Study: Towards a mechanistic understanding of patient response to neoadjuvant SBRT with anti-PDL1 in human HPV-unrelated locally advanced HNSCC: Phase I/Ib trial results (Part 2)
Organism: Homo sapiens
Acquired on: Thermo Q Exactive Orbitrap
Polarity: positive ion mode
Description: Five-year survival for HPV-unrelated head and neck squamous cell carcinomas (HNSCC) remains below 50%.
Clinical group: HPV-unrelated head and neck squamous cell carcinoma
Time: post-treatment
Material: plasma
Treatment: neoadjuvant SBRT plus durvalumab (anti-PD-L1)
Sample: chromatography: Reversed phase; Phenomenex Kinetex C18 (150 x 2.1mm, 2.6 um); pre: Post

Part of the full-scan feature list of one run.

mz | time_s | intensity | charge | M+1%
199.001 | 69 | 9.9e4 | - | -
212.944 | 69 | 3.5e4 | - | -
107.019 | 69 | 3.4e4 | - | -
236.947 | 69 | 3.3e4 | - | -
301.141 | 69 | 3.1e4 | - | -
195.138 | 69 | 2.9e4 | - | -
159.084 | 69 | 2.7e4 | - | -
237.954 | 69 | 1.1e5 | - | -
92.071 | 69 | 4.7e4 | - | -
133.097 | 69 | 3.5e4 | - | -
221.994 | 69 | 3.2e4 | - | -
325.881 | 69 | 3.1e4 | - | -
168.123 | 69 | 2.7e4 | - | -
103.095 | 70 | 9.0e4 | - | -
157.097 | 70 | 2.8e4 | - | -
112.520 | 70 | 1.6e5 | - | -
70.013 | 70 | 2.8e4 | - | -
351.020 | 71 | 9.4e4 | - | -
204.989 | 71 | 5.5e4 | - | -
99.014 | 71 | 5.2e4 | - | -
127.075 | 71 | 5.0e4 | - | -
234.133 | 71 | 4.1e4 | - | -
176.128 | 71 | 4.0e4 | - | -
326.937 | 71 | 3.7e4 | - | -
124.097 | 71 | 3.6e4 | - | -
285.909 | 71 | 3.0e4 | - | -
81.053 | 71 | 1.6e5 | - | -
179.093 | 71 | 4.1e4 | - | -
127.972 | 71 | 7.3e4 | - | -
237.020 | 71 | 3.7e4 | - | -
306.917 | 71 | 3.4e4 | - | -
324.001 | 71 | 2.9e4 | - | -
137.079 | 71 | 2.5e4 | - | -
117.965 | 71 | 2.4e4 | - | -
100.087 | 72 | 5.1e4 | - | -
716.022 | 72 | 3.2e4 | - | -
157.122 | 72 | 2.8e4 | - | -
388.046 | 72 | 7.9e4 | - | -
187.931 | 72 | 3.2e4 | - | -
97.040 | 72 | 2.9e4 | - | -
387.989 | 72 | 2.3e4 | - | -
113.518 | 72 | 3.1e4 | - | -
202.996 | 72 | 2.8e4 | - | -
70.029 | 73 | 6.5e4 | - | -
127.075 | 73 | 5.3e4 | - | -
88.004 | 73 | 4.4e4 | - | -
127.087 | 73 | 2.9e4 | - | -
224.076 | 73 | 6.0e4 | - | -
199.180 | 73 | 2.5e4 | - | -
83.085 | 73 | 3.2e4 | - | -
235.169 | 73 | 2.7e4 | - | -
99.080 | 74 | 2.8e4 | - | -
107.019 | 74 | 2.5e4 | - | -
241.216 | 74 | 3.0e4 | - | -
130.123 | 74 | 2.6e4 | - | -
151.035 | 75 | 1.7e5 | - | -
112.520 | 75 | 1.4e5 | - | -
193.965 | 75 | 1.0e5 | - | -
393.001 | 75 | 7.7e4 | - | -
155.994 | 75 | 5.6e4 | - | -
127.075 | 75 | 5.4e4 | - | -
359.007 | 75 | 4.9e4 | - | -
229.011 | 75 | 4.0e4 | - | -
325.881 | 75 | 3.3e4 | - | -
696.019 | 75 | 3.0e4 | - | -
468.965 | 75 | 2.7e4 | - | -
118.527 | 75 | 2.6e4 | - | -
135.926 | 75 | 4.6e4 | - | -
179.093 | 75 | 3.9e4 | - | -
339.011 | 75 | 2.9e4 | - | -
155.967 | 75 | 2.6e4 | - | -
103.087 | 76 | 6.4e4 | - | -
202.974 | 76 | 3.9e4 | - | -
508.993 | 76 | 3.4e4 | - | -
173.984 | 76 | 3.3e4 | - | -
221.994 | 76 | 3.2e4 | - | -
120.965 | 76 | 3.0e4 | - | -
123.080 | 76 | 2.9e4 | - | -
94.545 | 76 | 2.3e4 | - | -
99.014 | 76 | 5.5e4 | - | -
128.118 | 76 | 5.3e4 | - | -
133.530 | 77 | 3.6e4 | - | -
91.050 | 77 | 2.9e4 | - | -
75.055 | 77 | 2.6e5 | - | -
119.081 | 77 | 7.7e4 | - | -
99.055 | 77 | 7.3e4 | - | -
75.935 | 77 | 3.5e4 | - | -
76.076 | 77 | 3.4e4 | - | -
172.133 | 77 | 2.5e4 | - | -
153.033 | 77 | 2.4e4 | - | -
176.055 | 77 | 2.3e4 | - | -
137.079 | 78 | 2.6e4 | - | -
159.006 | 78 | 3.0e4 | - | -
355.024 | 78 | 1.3e5 | - | -
101.012 | 78 | 6.5e4 | - | -
486.960 | 78 | 5.6e4 | - | -
117.066 | 78 | 5.4e4 | - | -
138.980 | 78 | 5.0e4 | - | -
139.018 | 78 | 4.6e4 | - | -
305.919 | 78 | 4.3e4 | - | -
403.968 | 78 | 4.2e4 | - | -
353.045 | 78 | 4.0e4 | - | -
88.004 | 78 | 3.7e4 | - | -
114.972 | 78 | 3.4e4 | - | -
144.043 | 78 | 2.9e4 | - | -
185.115 | 78 | 2.9e4 | - | -
292.913 | 78 | 2.5e4 | - | -
198.978 | 79 | 3.0e4 | - | -
135.927 | 79 | 3.0e4 | - | -
69.994 | 79 | 2.7e4 | - | -
345.129 | 79 | 1.3e5 | - | -
128.019 | 79 | 5.6e4 | - | -
311.895 | 79 | 4.0e4 | - | -
145.960 | 79 | 3.9e4 | - | -
352.046 | 79 | 3.8e4 | - | -
142.098 | 79 | 3.1e4 | - | -
208.039 | 79 | 3.0e4 | - | -
138.055 | 79 | 2.8e4 | - | -
126.055 | 79 | 2.5e4 | - | -
135.080 | 79 | 2.2e4 | - | -
126.103 | 79 | 1.0e5 | - | -
373.160 | 79 | 7.1e4 | - | -
328.102 | 79 | 5.6e4 | - | -
187.981 | 79 | 2.9e4 | - | -
326.937 | 79 | 2.6e4 | - | -
237.945 | 80 | 4.2e4 | - | -
108.517 | 80 | 4.0e5 | - | -
101.509 | 80 | 1.2e5 | - | -
88.503 | 80 | 9.2e4 | - | -
85.028 | 80 | 2.3e4 | - | -
109.515 | 81 | 1.4e5 | - | -
185.154 | 81 | 2.5e4 | - | -
177.956 | 81 | 2.3e4 | - | -
112.520 | 81 | 1.4e5 | - | -
181.122 | 81 | 3.0e4 | - | -
193.989 | 81 | 2.9e4 | - | -
132.531 | 82 | 2.5e5 | - | -
132.035 | 82 | 6.2e4 | - | -
172.018 | 82 | 4.5e4 | - | -
138.480 | 82 | 5.2e4 | - | -
133.530 | 82 | 4.5e4 | - | -
155.070 | 82 | 3.8e4 | - | -
252.943 | 82 | 3.5e4 | - | -
223.096 | 82 | 3.3e4 | - | -
169.997 | 82 | 3.0e4 | - | -
288.004 | 82 | 2.4e4 | - | -
144.024 | 82 | 2.4e4 | - | -
221.994 | 82 | 2.2e4 | - | -
155.993 | 83 | 4.7e4 | - | -
493.995 | 83 | 4.5e4 | - | -
69.994 | 83 | 3.0e4 | - | -
171.138 | 83 | 2.9e4 | - | -
97.065 | 83 | 2.2e4 | - | -
151.950 | 83 | 5.5e4 | - | -
160.986 | 83 | 4.3e4 | - | -
120.026 | 83 | 2.7e4 | - | -
162.998 | 83 | 1.3e5 | - | -
122.547 | 83 | 1.0e5 | - | -
99.014 | 83 | 6.4e4 | - | -
158.972 | 83 | 6.4e4 | - | -
124.039 | 83 | 3.5e4 | - | -
180.950 | 83 | 3.1e4 | - | -
153.127 | 83 | 2.9e4 | - | -
83.085 | 83 | 2.9e4 | - | -
330.915 | 83 | 2.8e4 | - | -
194.975 | 84 | 6.2e4 | - | -
116.082 | 84 | 2.7e4 | - | -
136.062 | 84 | 3.9e4 | - | -
289.889 | 84 | 2.9e4 | - | -
148.019 | 84 | 1.7e5 | - | -
163.965 | 84 | 1.3e5 | - | -
192.976 | 84 | 9.8e4 | - | -
98.071 | 84 | 8.5e4 | - | -
167.963 | 84 | 4.2e4 | - | -
173.117 | 84 | 3.1e4 | - | -
139.112 | 84 | 3.0e4 | - | -
306.891 | 84 | 2.6e4 | - | -
235.169 | 84 | 2.6e4 | - | -
133.975 | 85 | 1.9e5 | - | -
190.979 | 85 | 1.8e5 | - | -
176.013 | 85 | 1.2e5 | - | -
135.970 | 85 | 9.4e4 | - | -
97.514 | 85 | 8.1e4 | - | -
190.993 | 85 | 8.0e4 | - | -
138.986 | 85 | 6.6e4 | - | -
153.998 | 85 | 5.4e4 | - | -
290.887 | 85 | 4.8e4 | - | -
153.948 | 85 | 3.7e4 | - | -
237.020 | 85 | 2.8e4 | - | -
114.964 | 85 | 2.5e4 | - | -
169.960 | 85 | 2.4e4 | - | -
149.953 | 85 | 1.0e5 | - | -
115.954 | 85 | 6.3e4 | - | -
126.055 | 85 | 2.5e4 | - | -
116.972 | 85 | 3.9e5 | - | -
117.970 | 85 | 3.4e5 | - | -
118.967 | 85 | 1.8e5 | - | -
255.232 | 85 | 7.9e4 | - | -
109.022 | 85 | 6.7e4 | - | -
127.075 | 85 | 4.9e4 | - | -
